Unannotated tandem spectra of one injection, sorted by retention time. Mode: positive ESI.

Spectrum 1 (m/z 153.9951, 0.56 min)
x=141.988 y=14
x=141.019 y=25
x=139.003 y=15
x=138.950 y=15
x=134.920 y=24
x=122.970 y=14
x=115.999 y=18
x=115.983 y=16
x=110.010 y=14
x=97.009 y=100
x=90.946 y=35
x=79.020 y=55
x=78.996 y=79
x=72.937 y=14

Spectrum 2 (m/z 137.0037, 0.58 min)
x=118.992 y=7
x=116.007 y=25
x=104.014 y=58
x=98.987 y=6
x=97.004 y=6
x=96.000 y=100
x=95.089 y=6
x=95.009 y=89
x=90.949 y=6
x=87.995 y=6
x=86.992 y=86
x=86.003 y=27
x=77.988 y=21
x=74.011 y=8

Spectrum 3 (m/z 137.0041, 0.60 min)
x=125.013 y=6
x=118.945 y=6
x=116.009 y=13
x=104.015 y=65
x=103.981 y=5
x=97.003 y=18
x=95.998 y=72
x=95.010 y=100
x=87.995 y=11
x=86.993 y=83
x=86.004 y=44
x=79.984 y=5
x=78.994 y=9
x=77.987 y=25

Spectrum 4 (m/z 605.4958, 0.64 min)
x=575.495 y=12
x=546.488 y=10
x=545.985 y=16
x=545.492 y=82
x=536.485 y=10
x=247.934 y=9
x=188.968 y=19
x=173.948 y=6
x=170.958 y=100
x=168.963 y=8
x=155.937 y=16
x=153.950 y=6
x=152.948 y=47
x=137.925 y=6

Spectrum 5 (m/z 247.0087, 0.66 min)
x=189.918 y=8
x=187.001 y=49
x=186.929 y=60
x=171.905 y=37
x=168.992 y=24
x=168.918 y=26
x=159.008 y=100
x=153.894 y=25
x=143.983 y=35
x=143.011 y=37
x=140.997 y=28
x=125.003 y=28
x=99.005 y=7
x=90.902 y=7

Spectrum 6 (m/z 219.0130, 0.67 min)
x=219.009 y=12
x=201.000 y=4
x=161.009 y=4
x=159.007 y=100
x=158.953 y=9
x=143.985 y=21
x=143.931 y=8
x=142.976 y=4
x=140.998 y=12
x=140.010 y=7
x=133.027 y=5
x=119.015 y=4
x=97.010 y=7
x=80.990 y=3

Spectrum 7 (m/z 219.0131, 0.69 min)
x=219.011 y=12
x=179.929 y=3
x=159.007 y=100
x=158.985 y=3
x=158.953 y=7
x=157.013 y=6
x=150.953 y=5
x=146.956 y=3
x=143.982 y=29
x=140.996 y=8
x=140.012 y=3
x=136.873 y=3
x=120.004 y=8
x=99.005 y=3

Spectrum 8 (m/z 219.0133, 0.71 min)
x=219.011 y=8
x=201.002 y=4
x=194.983 y=4
x=160.985 y=5
x=159.007 y=100
x=158.954 y=13
x=153.925 y=5
x=145.979 y=8
x=144.970 y=5
x=143.984 y=62
x=140.998 y=18
x=125.975 y=13
x=120.001 y=6
x=97.007 y=14

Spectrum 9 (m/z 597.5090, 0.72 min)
x=565.968 y=14
x=545.486 y=9
x=537.508 y=22
x=537.448 y=8
x=529.500 y=8
x=529.001 y=12
x=528.501 y=100
x=523.974 y=10
x=519.495 y=15
x=507.507 y=15
x=498.495 y=17
x=424.482 y=10
x=170.962 y=11
x=136.976 y=11

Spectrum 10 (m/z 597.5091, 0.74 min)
x=565.974 y=10
x=564.975 y=8
x=545.956 y=9
x=545.485 y=11
x=537.502 y=8
x=529.506 y=9
x=529.001 y=31
x=528.493 y=100
x=519.494 y=34
x=507.498 y=26
x=498.501 y=27
x=395.476 y=12
x=247.928 y=16
x=170.960 y=13

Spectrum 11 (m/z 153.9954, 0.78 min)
x=142.980 y=10
x=141.987 y=26
x=141.019 y=10
x=140.979 y=17
x=138.997 y=10
x=127.000 y=10
x=123.945 y=10
x=117.980 y=12
x=108.992 y=10
x=105.963 y=14
x=100.945 y=14
x=97.009 y=100
x=79.016 y=32
x=78.998 y=45

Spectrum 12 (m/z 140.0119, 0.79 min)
x=137.954 y=9
x=132.014 y=8
x=127.976 y=14
x=127.960 y=8
x=125.973 y=18
x=120.989 y=6
x=119.013 y=8
x=101.994 y=9
x=99.002 y=50
x=97.008 y=100
x=92.974 y=8
x=80.989 y=13
x=80.943 y=7
x=79.981 y=9

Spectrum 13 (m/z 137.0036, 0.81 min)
x=125.014 y=10
x=120.154 y=5
x=118.004 y=9
x=116.995 y=4
x=116.006 y=13
x=113.016 y=4
x=104.015 y=75
x=99.006 y=5
x=95.999 y=100
x=95.009 y=80
x=86.993 y=81
x=86.003 y=38
x=77.986 y=32
x=74.010 y=4

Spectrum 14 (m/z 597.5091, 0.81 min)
x=545.488 y=9
x=537.497 y=11
x=528.998 y=28
x=528.497 y=100
x=519.494 y=15
x=498.490 y=17
x=472.493 y=15
x=451.495 y=9
x=395.485 y=22
x=245.937 y=10
x=172.994 y=11
x=170.957 y=10
x=152.949 y=9
x=136.977 y=11

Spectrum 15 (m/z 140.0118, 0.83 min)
x=125.974 y=9
x=124.967 y=28
x=110.013 y=18
x=109.972 y=9
x=108.972 y=5
x=102.000 y=12
x=99.004 y=44
x=97.007 y=100
x=89.990 y=11
x=88.993 y=8
x=80.992 y=14
x=80.000 y=6
x=78.995 y=15
x=76.964 y=13

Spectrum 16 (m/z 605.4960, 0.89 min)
x=575.490 y=19
x=566.484 y=10
x=546.489 y=16
x=545.986 y=22
x=545.491 y=100
x=536.485 y=7
x=247.932 y=13
x=188.967 y=16
x=173.943 y=13
x=170.958 y=92
x=168.960 y=7
x=155.936 y=21
x=152.948 y=71
x=137.922 y=7

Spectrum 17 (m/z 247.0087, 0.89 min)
x=187.002 y=74
x=186.928 y=69
x=171.905 y=45
x=168.991 y=18
x=168.918 y=27
x=159.008 y=100
x=153.896 y=37
x=143.984 y=28
x=143.012 y=56
x=140.997 y=20
x=125.975 y=14
x=125.003 y=18
x=108.913 y=16
x=90.904 y=17

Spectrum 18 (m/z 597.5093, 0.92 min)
x=565.968 y=9
x=545.491 y=12
x=537.501 y=16
x=529.489 y=9
x=528.757 y=7
x=528.497 y=100
x=519.494 y=18
x=507.495 y=16
x=498.504 y=8
x=451.487 y=11
x=442.493 y=7
x=417.838 y=7
x=170.957 y=13
x=95.011 y=8

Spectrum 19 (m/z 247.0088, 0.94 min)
x=204.938 y=10
x=187.003 y=73
x=186.929 y=36
x=171.904 y=26
x=168.993 y=26
x=168.919 y=24
x=159.008 y=100
x=153.894 y=26
x=143.984 y=40
x=143.012 y=44
x=140.996 y=18
x=125.974 y=11
x=125.004 y=24
x=90.903 y=15

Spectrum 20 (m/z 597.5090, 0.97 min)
x=545.492 y=11
x=537.497 y=17
x=529.997 y=15
x=529.501 y=6
x=528.998 y=23
x=528.496 y=100
x=523.956 y=8
x=519.498 y=38
x=498.486 y=9
x=454.956 y=7
x=451.506 y=9
x=247.932 y=9
x=154.980 y=10
x=136.976 y=9

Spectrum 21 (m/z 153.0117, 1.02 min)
x=141.017 y=24
x=140.980 y=60
x=139.003 y=17
x=124.987 y=10
x=123.009 y=31
x=110.019 y=31
x=109.011 y=25
x=108.991 y=35
x=104.998 y=32
x=101.014 y=24
x=97.008 y=100
x=90.978 y=10
x=79.021 y=15
x=78.997 y=53

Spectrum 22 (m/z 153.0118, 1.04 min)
x=142.997 y=12
x=141.987 y=16
x=141.015 y=20
x=140.982 y=45
x=123.010 y=34
x=122.971 y=18
x=118.017 y=25
x=110.018 y=13
x=108.990 y=14
x=104.996 y=30
x=101.016 y=21
x=97.008 y=100
x=79.021 y=20
x=78.996 y=58

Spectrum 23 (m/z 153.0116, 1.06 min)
x=141.989 y=23
x=141.018 y=35
x=140.980 y=41
x=127.001 y=9
x=123.008 y=25
x=118.017 y=15
x=110.019 y=25
x=109.012 y=9
x=106.974 y=10
x=104.994 y=17
x=101.015 y=21
x=97.007 y=100
x=79.021 y=16
x=78.995 y=30

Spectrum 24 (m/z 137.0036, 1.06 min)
x=119.106 y=4
x=116.007 y=12
x=108.893 y=3
x=107.991 y=4
x=104.015 y=26
x=99.005 y=3
x=97.000 y=11
x=95.999 y=100
x=95.047 y=4
x=95.010 y=100
x=87.998 y=10
x=86.993 y=89
x=86.003 y=34
x=77.986 y=30

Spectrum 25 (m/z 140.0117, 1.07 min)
x=131.994 y=10
x=125.975 y=14
x=124.965 y=23
x=123.002 y=8
x=118.996 y=11
x=110.982 y=7
x=110.009 y=11
x=101.994 y=17
x=99.004 y=59
x=97.997 y=15
x=97.007 y=100
x=90.988 y=10
x=80.994 y=9
x=78.998 y=11

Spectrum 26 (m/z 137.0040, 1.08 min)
x=125.012 y=8
x=108.960 y=5
x=108.011 y=4
x=105.001 y=7
x=104.014 y=48
x=97.004 y=7
x=95.999 y=84
x=95.010 y=100
x=87.996 y=13
x=87.930 y=6
x=86.992 y=71
x=86.002 y=21
x=79.017 y=4
x=77.989 y=18

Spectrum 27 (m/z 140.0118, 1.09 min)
x=125.969 y=16
x=124.988 y=13
x=124.964 y=10
x=122.966 y=14
x=119.014 y=12
x=118.996 y=10
x=110.009 y=8
x=107.966 y=9
x=106.955 y=12
x=102.995 y=8
x=99.004 y=65
x=97.009 y=100
x=94.977 y=8
x=78.996 y=21

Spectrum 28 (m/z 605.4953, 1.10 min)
x=575.486 y=29
x=566.498 y=11
x=546.496 y=15
x=545.993 y=23
x=545.491 y=100
x=247.931 y=10
x=188.968 y=22
x=175.991 y=10
x=173.946 y=13
x=172.959 y=11
x=170.959 y=89
x=155.935 y=31
x=152.949 y=40
x=137.924 y=10

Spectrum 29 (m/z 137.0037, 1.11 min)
x=117.004 y=7
x=116.005 y=9
x=105.004 y=7
x=104.013 y=46
x=102.947 y=8
x=97.003 y=8
x=95.999 y=88
x=95.010 y=100
x=88.001 y=8
x=86.993 y=97
x=86.970 y=12
x=86.003 y=45
x=78.010 y=7
x=77.987 y=30

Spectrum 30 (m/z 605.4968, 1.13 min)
x=575.494 y=25
x=565.960 y=9
x=545.990 y=21
x=545.487 y=95
x=536.489 y=11
x=321.930 y=11
x=247.934 y=14
x=188.969 y=25
x=172.959 y=9
x=171.960 y=10
x=170.958 y=100
x=168.965 y=13
x=155.935 y=25
x=152.948 y=60

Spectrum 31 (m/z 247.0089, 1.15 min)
x=189.913 y=18
x=187.003 y=75
x=186.930 y=67
x=171.906 y=27
x=168.992 y=43
x=168.917 y=20
x=159.007 y=100
x=153.896 y=39
x=143.984 y=35
x=143.012 y=50
x=140.998 y=23
x=125.976 y=9
x=125.002 y=48
x=108.914 y=13

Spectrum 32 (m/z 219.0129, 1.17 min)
x=219.011 y=18
x=200.998 y=4
x=159.008 y=100
x=158.955 y=8
x=157.010 y=4
x=143.983 y=38
x=143.927 y=12
x=141.992 y=5
x=140.995 y=14
x=134.956 y=4
x=122.983 y=5
x=117.015 y=3
x=97.004 y=6
x=90.985 y=3

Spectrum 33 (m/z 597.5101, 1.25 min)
x=565.967 y=12
x=545.492 y=14
x=537.503 y=11
x=528.995 y=15
x=528.500 y=100
x=520.009 y=9
x=519.498 y=41
x=498.496 y=18
x=453.951 y=9
x=433.482 y=11
x=395.484 y=9
x=172.994 y=8
x=170.959 y=17
x=136.973 y=10

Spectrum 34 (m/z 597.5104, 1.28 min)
x=545.488 y=9
x=537.501 y=23
x=529.493 y=14
x=529.005 y=14
x=528.499 y=100
x=519.993 y=10
x=519.741 y=9
x=519.501 y=40
x=516.511 y=9
x=507.495 y=14
x=498.489 y=15
x=386.473 y=11
x=321.930 y=17
x=154.984 y=23

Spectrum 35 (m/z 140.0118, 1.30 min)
x=127.954 y=8
x=125.974 y=9
x=124.967 y=22
x=119.016 y=9
x=109.022 y=9
x=107.011 y=10
x=106.953 y=10
x=99.038 y=12
x=99.003 y=34
x=97.009 y=100
x=88.992 y=23
x=86.993 y=9
x=78.996 y=64
x=71.000 y=9

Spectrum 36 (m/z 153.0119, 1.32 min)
x=141.994 y=8
x=141.014 y=27
x=140.986 y=13
x=127.003 y=13
x=123.009 y=22
x=122.966 y=9
x=110.020 y=14
x=108.995 y=9
x=104.995 y=7
x=101.015 y=22
x=97.008 y=100
x=90.950 y=10
x=88.990 y=13
x=78.995 y=31

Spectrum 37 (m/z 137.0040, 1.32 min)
x=125.009 y=9
x=116.007 y=14
x=106.999 y=7
x=104.014 y=58
x=102.954 y=14
x=99.005 y=11
x=98.988 y=7
x=97.006 y=48
x=95.999 y=93
x=95.008 y=95
x=87.925 y=12
x=86.991 y=100
x=86.003 y=32
x=72.992 y=7

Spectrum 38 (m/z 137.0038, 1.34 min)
x=125.012 y=8
x=120.961 y=5
x=116.006 y=6
x=104.015 y=45
x=97.005 y=9
x=96.000 y=62
x=95.100 y=7
x=95.009 y=100
x=87.997 y=10
x=87.928 y=9
x=86.993 y=54
x=86.002 y=9
x=77.987 y=7
x=76.997 y=16

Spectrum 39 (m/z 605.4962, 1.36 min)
x=575.488 y=18
x=566.485 y=8
x=565.965 y=7
x=545.994 y=16
x=545.488 y=82
x=489.481 y=9
x=247.935 y=12
x=188.970 y=12
x=173.943 y=8
x=170.958 y=100
x=155.937 y=9
x=152.948 y=53
x=150.951 y=8
x=137.921 y=6

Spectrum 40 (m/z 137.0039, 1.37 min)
x=125.011 y=9
x=116.006 y=15
x=104.014 y=55
x=102.999 y=6
x=101.084 y=5
x=97.001 y=29
x=95.999 y=85
x=95.009 y=99
x=87.987 y=6
x=87.929 y=13
x=87.021 y=9
x=86.993 y=100
x=86.003 y=28
x=77.987 y=26

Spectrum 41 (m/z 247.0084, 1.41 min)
x=187.003 y=64
x=186.930 y=35
x=171.905 y=39
x=168.992 y=29
x=168.917 y=18
x=159.007 y=100
x=153.893 y=27
x=143.983 y=26
x=143.012 y=32
x=141.003 y=14
x=125.974 y=14
x=125.004 y=25
x=108.915 y=23
x=90.903 y=20

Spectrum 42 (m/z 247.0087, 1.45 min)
x=189.918 y=16
x=187.002 y=63
x=186.929 y=45
x=171.906 y=45
x=168.992 y=25
x=168.920 y=24
x=159.008 y=100
x=153.895 y=21
x=143.984 y=34
x=143.012 y=81
x=140.996 y=13
x=125.973 y=16
x=125.002 y=22
x=90.904 y=17

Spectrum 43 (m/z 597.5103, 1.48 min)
x=566.947 y=7
x=545.487 y=7
x=537.498 y=19
x=529.496 y=5
x=529.002 y=8
x=528.498 y=100
x=519.495 y=27
x=508.017 y=6
x=507.515 y=6
x=451.500 y=9
x=321.937 y=7
x=247.930 y=12
x=246.913 y=7
x=154.987 y=12

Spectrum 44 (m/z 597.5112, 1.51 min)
x=545.966 y=5
x=538.003 y=10
x=537.491 y=10
x=528.993 y=11
x=528.502 y=100
x=520.000 y=14
x=519.491 y=26
x=507.506 y=12
x=454.939 y=9
x=452.002 y=6
x=451.500 y=15
x=319.941 y=5
x=212.919 y=9
x=154.988 y=13

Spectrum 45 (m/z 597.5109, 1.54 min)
x=565.963 y=13
x=537.507 y=24
x=529.001 y=43
x=528.497 y=100
x=519.991 y=11
x=519.496 y=69
x=519.443 y=13
x=507.497 y=14
x=498.493 y=13
x=321.935 y=10
x=247.930 y=16
x=154.984 y=11
x=136.971 y=17
x=95.008 y=11

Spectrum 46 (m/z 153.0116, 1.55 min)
x=141.986 y=11
x=141.015 y=30
x=140.982 y=26
x=123.007 y=20
x=122.969 y=11
x=118.016 y=9
x=110.018 y=17
x=108.990 y=15
x=104.996 y=9
x=101.015 y=28
x=97.008 y=100
x=88.993 y=8
x=79.022 y=19
x=78.996 y=38

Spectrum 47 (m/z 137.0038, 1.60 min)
x=117.010 y=9
x=116.007 y=14
x=104.015 y=71
x=97.004 y=12
x=95.999 y=73
x=95.009 y=100
x=92.985 y=8
x=87.999 y=10
x=87.933 y=9
x=86.992 y=38
x=86.047 y=9
x=86.005 y=14
x=77.987 y=23
x=77.964 y=10

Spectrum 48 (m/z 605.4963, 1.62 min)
x=575.502 y=16
x=566.491 y=15
x=565.962 y=8
x=546.490 y=24
x=545.990 y=25
x=545.488 y=91
x=536.487 y=12
x=527.477 y=10
x=188.970 y=17
x=173.946 y=14
x=170.959 y=100
x=155.935 y=17
x=152.948 y=67
x=137.927 y=14

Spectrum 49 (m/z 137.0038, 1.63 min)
x=125.010 y=7
x=116.008 y=6
x=108.013 y=7
x=107.003 y=7
x=104.015 y=46
x=102.951 y=8
x=100.985 y=6
x=97.002 y=15
x=95.999 y=88
x=95.009 y=100
x=87.996 y=4
x=86.993 y=100
x=86.003 y=12
x=77.988 y=32

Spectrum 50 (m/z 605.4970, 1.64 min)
x=576.003 y=9
x=566.485 y=17
x=565.967 y=8
x=545.995 y=26
x=545.490 y=88
x=536.481 y=15
x=247.927 y=8
x=188.967 y=19
x=173.947 y=8
x=172.956 y=8
x=170.958 y=100
x=155.936 y=18
x=152.948 y=42
x=137.921 y=8

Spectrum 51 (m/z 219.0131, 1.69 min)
x=161.991 y=4
x=161.069 y=4
x=159.008 y=100
x=158.952 y=13
x=149.989 y=4
x=143.984 y=18
x=142.979 y=4
x=140.995 y=21
x=134.954 y=3
x=122.985 y=12
x=119.017 y=5
x=99.006 y=11
x=97.006 y=9
x=70.903 y=5

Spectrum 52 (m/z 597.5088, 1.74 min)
x=565.964 y=8
x=537.503 y=6
x=537.482 y=6
x=528.998 y=27
x=528.499 y=100
x=519.501 y=30
x=498.500 y=6
x=472.491 y=8
x=442.492 y=6
x=433.489 y=7
x=431.940 y=6
x=385.454 y=6
x=154.982 y=8
x=95.012 y=8

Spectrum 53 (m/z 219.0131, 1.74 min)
x=219.011 y=18
x=201.002 y=12
x=196.959 y=14
x=176.975 y=16
x=161.009 y=20
x=159.008 y=100
x=158.954 y=26
x=143.983 y=51
x=143.932 y=12
x=140.995 y=21
x=134.958 y=13
x=125.972 y=13
x=99.003 y=18
x=97.005 y=9

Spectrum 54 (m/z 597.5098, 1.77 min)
x=565.967 y=11
x=545.963 y=20
x=537.503 y=28
x=530.712 y=11
x=529.006 y=13
x=528.499 y=100
x=519.989 y=12
x=519.495 y=69
x=507.499 y=11
x=498.499 y=23
x=254.971 y=13
x=173.000 y=12
x=170.960 y=11
x=136.974 y=15

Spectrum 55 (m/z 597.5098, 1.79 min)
x=537.501 y=23
x=529.001 y=51
x=528.501 y=100
x=519.981 y=15
x=519.489 y=17
x=507.509 y=17
x=451.503 y=18
x=442.983 y=7
x=404.488 y=7
x=339.356 y=10
x=273.074 y=16
x=254.964 y=8
x=172.998 y=11
x=140.012 y=8

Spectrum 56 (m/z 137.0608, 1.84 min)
x=137.061 y=16
x=116.007 y=44
x=104.014 y=47
x=102.954 y=9
x=99.004 y=8
x=97.006 y=22
x=95.999 y=100
x=95.010 y=57
x=94.044 y=9
x=87.991 y=9
x=86.992 y=63
x=86.003 y=9
x=79.964 y=8
x=77.987 y=23

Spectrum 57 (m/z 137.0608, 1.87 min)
x=119.054 y=5
x=116.006 y=26
x=115.875 y=6
x=107.991 y=6
x=104.014 y=62
x=97.006 y=26
x=96.000 y=100
x=95.009 y=99
x=89.982 y=6
x=87.927 y=9
x=86.992 y=75
x=86.005 y=16
x=77.988 y=21
x=76.999 y=9

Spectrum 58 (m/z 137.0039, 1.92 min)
x=118.949 y=6
x=116.004 y=13
x=105.008 y=10
x=104.015 y=61
x=97.005 y=11
x=95.999 y=93
x=95.009 y=100
x=87.997 y=15
x=86.992 y=91
x=86.969 y=15
x=86.005 y=10
x=78.038 y=7
x=77.987 y=21
x=77.075 y=8

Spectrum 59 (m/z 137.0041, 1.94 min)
x=125.013 y=7
x=116.008 y=12
x=107.005 y=6
x=105.011 y=9
x=104.015 y=50
x=99.007 y=6
x=97.001 y=17
x=95.999 y=91
x=95.010 y=100
x=87.991 y=6
x=86.993 y=77
x=86.004 y=23
x=77.987 y=23
x=76.997 y=9

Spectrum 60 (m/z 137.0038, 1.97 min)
x=125.011 y=16
x=116.005 y=13
x=107.004 y=14
x=104.014 y=26
x=100.989 y=15
x=99.007 y=13
x=96.000 y=70
x=95.984 y=15
x=95.010 y=100
x=87.997 y=35
x=86.992 y=78
x=86.003 y=32
x=77.987 y=14
x=76.997 y=14

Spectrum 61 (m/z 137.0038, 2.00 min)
x=125.012 y=7
x=116.005 y=8
x=104.015 y=38
x=102.953 y=6
x=99.006 y=5
x=96.000 y=88
x=95.009 y=100
x=90.000 y=6
x=88.001 y=5
x=87.042 y=5
x=86.993 y=92
x=86.004 y=35
x=77.986 y=22
x=74.013 y=5

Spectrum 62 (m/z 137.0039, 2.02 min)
x=125.013 y=11
x=116.006 y=15
x=107.001 y=5
x=104.014 y=49
x=102.951 y=5
x=100.985 y=5
x=97.003 y=6
x=96.000 y=100
x=95.009 y=73
x=93.016 y=5
x=86.993 y=85
x=86.007 y=13
x=77.988 y=32
x=76.996 y=6

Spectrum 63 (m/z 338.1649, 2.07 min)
x=338.161 y=100
x=257.980 y=9
x=218.962 y=10
x=215.987 y=23
x=203.043 y=10
x=197.985 y=14
x=157.070 y=9
x=155.983 y=11
x=152.065 y=11
x=147.078 y=16
x=142.079 y=9
x=108.084 y=10
x=84.047 y=10
x=81.072 y=10

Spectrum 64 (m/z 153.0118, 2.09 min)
x=141.988 y=13
x=141.017 y=8
x=140.980 y=29
x=138.998 y=7
x=123.010 y=14
x=122.971 y=9
x=118.019 y=10
x=108.991 y=15
x=104.995 y=17
x=102.015 y=6
x=101.013 y=14
x=97.007 y=100
x=78.995 y=52
x=72.937 y=11

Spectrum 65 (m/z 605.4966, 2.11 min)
x=575.979 y=11
x=575.489 y=25
x=565.967 y=14
x=546.484 y=12
x=545.975 y=14
x=545.489 y=100
x=321.938 y=14
x=188.970 y=30
x=175.990 y=14
x=172.955 y=10
x=170.960 y=80
x=155.931 y=14
x=152.948 y=61
x=137.922 y=17

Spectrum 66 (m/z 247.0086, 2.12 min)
x=189.913 y=10
x=187.003 y=100
x=186.928 y=90
x=171.905 y=55
x=168.992 y=35
x=168.919 y=51
x=159.008 y=94
x=153.895 y=36
x=143.984 y=34
x=143.013 y=50
x=140.996 y=23
x=125.973 y=9
x=125.001 y=22
x=108.915 y=19

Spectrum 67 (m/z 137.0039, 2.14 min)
x=125.011 y=16
x=116.006 y=17
x=108.010 y=4
x=104.015 y=63
x=97.006 y=10
x=95.999 y=75
x=95.009 y=100
x=87.928 y=8
x=86.992 y=79
x=86.002 y=25
x=78.994 y=7
x=77.988 y=26
x=77.000 y=6
x=74.010 y=5

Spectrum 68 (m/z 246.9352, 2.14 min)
x=189.916 y=10
x=187.002 y=41
x=186.930 y=68
x=171.904 y=42
x=168.993 y=16
x=168.918 y=22
x=159.008 y=100
x=153.895 y=35
x=143.984 y=32
x=143.013 y=33
x=140.998 y=13
x=126.922 y=6
x=125.001 y=23
x=90.903 y=14

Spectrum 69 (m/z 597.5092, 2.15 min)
x=565.964 y=19
x=537.511 y=18
x=529.495 y=17
x=528.994 y=55
x=528.496 y=100
x=520.017 y=15
x=519.706 y=10
x=519.500 y=74
x=511.378 y=12
x=453.956 y=12
x=451.489 y=18
x=321.930 y=11
x=172.998 y=15
x=136.973 y=19

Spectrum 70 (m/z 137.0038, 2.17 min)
x=116.007 y=6
x=106.992 y=4
x=105.014 y=5
x=104.014 y=47
x=95.999 y=80
x=95.009 y=80
x=94.955 y=4
x=87.992 y=9
x=86.993 y=100
x=86.004 y=31
x=79.021 y=5
x=78.015 y=4
x=77.988 y=23
x=77.000 y=6

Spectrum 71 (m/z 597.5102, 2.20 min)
x=565.968 y=16
x=545.955 y=13
x=545.482 y=12
x=537.502 y=30
x=529.492 y=12
x=529.001 y=35
x=528.499 y=100
x=519.492 y=40
x=507.500 y=17
x=498.497 y=8
x=442.493 y=18
x=288.059 y=11
x=175.990 y=9
x=136.976 y=16

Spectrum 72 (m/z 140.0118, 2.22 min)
x=128.007 y=6
x=125.979 y=15
x=125.000 y=10
x=124.963 y=32
x=117.011 y=7
x=111.006 y=6
x=110.060 y=7
x=110.011 y=20
x=109.942 y=7
x=108.990 y=7
x=99.004 y=21
x=97.007 y=100
x=87.001 y=10
x=78.994 y=43

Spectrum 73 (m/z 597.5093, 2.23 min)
x=538.003 y=16
x=529.501 y=23
x=529.004 y=14
x=528.498 y=100
x=519.503 y=31
x=519.217 y=11
x=498.497 y=23
x=319.155 y=10
x=305.129 y=11
x=247.929 y=16
x=175.989 y=11
x=154.985 y=19
x=136.975 y=18
x=117.069 y=31

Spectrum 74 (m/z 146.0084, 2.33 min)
x=134.920 y=19
x=129.064 y=16
x=125.991 y=17
x=124.996 y=16
x=116.004 y=14
x=109.959 y=19
x=108.959 y=28
x=107.021 y=14
x=104.013 y=16
x=95.995 y=34
x=95.009 y=100
x=90.949 y=42
x=86.986 y=33
x=77.989 y=21

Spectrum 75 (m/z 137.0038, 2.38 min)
x=125.012 y=10
x=116.007 y=11
x=108.012 y=4
x=105.013 y=5
x=104.014 y=59
x=99.005 y=7
x=95.999 y=100
x=95.009 y=84
x=87.993 y=9
x=86.993 y=74
x=86.003 y=23
x=77.987 y=12
x=74.012 y=4
x=71.009 y=4

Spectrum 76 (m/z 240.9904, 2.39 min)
x=199.052 y=4
x=198.995 y=12
x=183.055 y=8
x=180.983 y=33
x=162.972 y=24
x=152.992 y=7
x=138.996 y=11
x=134.979 y=8
x=120.977 y=11
x=117.072 y=5
x=111.973 y=5
x=104.937 y=4
x=102.970 y=23
x=84.958 y=100

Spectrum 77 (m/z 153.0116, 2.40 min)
x=140.980 y=42
x=139.000 y=27
x=123.964 y=15
x=123.008 y=35
x=122.969 y=27
x=118.013 y=17
x=110.027 y=21
x=104.993 y=20
x=101.016 y=54
x=97.008 y=100
x=90.950 y=16
x=88.993 y=18
x=79.020 y=33
x=78.995 y=16

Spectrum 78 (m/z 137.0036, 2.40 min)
x=118.952 y=7
x=116.005 y=7
x=108.997 y=5
x=104.015 y=69
x=97.003 y=14
x=95.999 y=100
x=95.099 y=4
x=95.008 y=80
x=91.988 y=4
x=87.996 y=6
x=87.930 y=5
x=86.993 y=78
x=86.004 y=45
x=77.987 y=21

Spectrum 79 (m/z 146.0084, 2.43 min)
x=136.916 y=28
x=135.919 y=46
x=134.920 y=23
x=118.900 y=17
x=116.910 y=20
x=116.008 y=33
x=108.958 y=30
x=106.973 y=19
x=104.015 y=100
x=96.007 y=21
x=95.009 y=78
x=90.950 y=42
x=86.992 y=71
x=72.937 y=17

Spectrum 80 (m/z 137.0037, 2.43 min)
x=129.010 y=4
x=125.011 y=12
x=118.945 y=4
x=116.006 y=17
x=113.021 y=5
x=107.001 y=6
x=104.015 y=56
x=97.010 y=10
x=96.990 y=4
x=96.000 y=94
x=95.009 y=100
x=86.992 y=76
x=86.003 y=20
x=77.987 y=37

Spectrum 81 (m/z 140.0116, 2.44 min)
x=132.966 y=12
x=125.953 y=22
x=124.964 y=33
x=122.019 y=16
x=120.028 y=13
x=117.015 y=18
x=115.017 y=12
x=110.009 y=23
x=106.955 y=19
x=99.004 y=100
x=97.008 y=73
x=81.018 y=11
x=80.993 y=30
x=78.997 y=31

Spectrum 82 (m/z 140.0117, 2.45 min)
x=125.979 y=20
x=124.968 y=57
x=122.937 y=21
x=122.020 y=22
x=117.015 y=19
x=113.851 y=23
x=110.011 y=49
x=99.003 y=100
x=97.007 y=100
x=95.993 y=32
x=95.011 y=22
x=88.992 y=46
x=80.991 y=22
x=78.996 y=88

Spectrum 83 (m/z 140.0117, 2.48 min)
x=137.079 y=19
x=137.013 y=20
x=124.963 y=78
x=118.095 y=23
x=116.966 y=22
x=111.013 y=23
x=110.006 y=40
x=108.994 y=19
x=104.018 y=28
x=99.005 y=98
x=97.008 y=100
x=96.000 y=18
x=80.992 y=37
x=78.996 y=80

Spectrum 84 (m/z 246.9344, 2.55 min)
x=189.915 y=21
x=187.002 y=69
x=186.928 y=76
x=171.905 y=68
x=168.992 y=29
x=168.916 y=25
x=159.007 y=100
x=153.894 y=33
x=143.983 y=38
x=143.012 y=64
x=140.997 y=17
x=125.001 y=23
x=108.913 y=14
x=90.903 y=14

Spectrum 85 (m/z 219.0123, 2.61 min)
x=219.010 y=9
x=201.006 y=6
x=159.188 y=6
x=159.008 y=100
x=158.953 y=9
x=147.122 y=4
x=143.983 y=32
x=140.996 y=10
x=129.069 y=5
x=125.976 y=10
x=122.988 y=4
x=102.049 y=5
x=97.009 y=7
x=90.001 y=6

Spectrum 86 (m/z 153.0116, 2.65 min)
x=141.987 y=18
x=141.017 y=73
x=140.981 y=22
x=139.002 y=22
x=123.008 y=28
x=122.967 y=13
x=118.016 y=43
x=113.060 y=14
x=110.020 y=29
x=104.994 y=13
x=101.018 y=31
x=97.007 y=100
x=79.020 y=13
x=78.996 y=31

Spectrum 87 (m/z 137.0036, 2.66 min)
x=126.003 y=3
x=125.011 y=8
x=116.999 y=3
x=116.006 y=18
x=109.988 y=3
x=104.014 y=35
x=100.002 y=10
x=97.003 y=4
x=95.999 y=91
x=95.009 y=100
x=86.992 y=79
x=86.003 y=36
x=77.987 y=33
x=76.998 y=4

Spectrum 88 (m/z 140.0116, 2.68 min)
x=134.957 y=7
x=127.991 y=8
x=125.974 y=17
x=124.966 y=84
x=122.969 y=7
x=110.009 y=19
x=106.951 y=9
x=101.993 y=27
x=99.001 y=44
x=97.006 y=100
x=94.971 y=6
x=91.920 y=11
x=90.977 y=6
x=80.994 y=9

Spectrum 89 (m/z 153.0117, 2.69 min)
x=141.011 y=17
x=140.981 y=28
x=125.965 y=9
x=123.007 y=15
x=117.005 y=13
x=110.019 y=19
x=108.989 y=13
x=104.996 y=17
x=104.018 y=11
x=97.008 y=100
x=90.982 y=21
x=90.948 y=18
x=78.996 y=39
x=74.930 y=16

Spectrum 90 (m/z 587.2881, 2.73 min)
x=323.149 y=8
x=306.143 y=12
x=305.137 y=100
x=289.137 y=5
x=288.135 y=33
x=287.127 y=68
x=271.131 y=12
x=270.123 y=20
x=269.115 y=15
x=242.131 y=4
x=231.140 y=13
x=226.134 y=4
x=185.135 y=11
x=145.102 y=5

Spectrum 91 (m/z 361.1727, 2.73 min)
x=249.148 y=19
x=232.142 y=15
x=231.139 y=100
x=213.128 y=19
x=185.134 y=95
x=175.076 y=28
x=161.059 y=23
x=159.118 y=18
x=157.102 y=17
x=143.086 y=27
x=131.086 y=28
x=129.071 y=17
x=105.071 y=12
x=79.021 y=66

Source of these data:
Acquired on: Maxis II HD Bruker q-TOF
Preparation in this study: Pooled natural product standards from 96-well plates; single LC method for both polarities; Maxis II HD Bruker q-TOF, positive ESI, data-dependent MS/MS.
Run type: standard
Study: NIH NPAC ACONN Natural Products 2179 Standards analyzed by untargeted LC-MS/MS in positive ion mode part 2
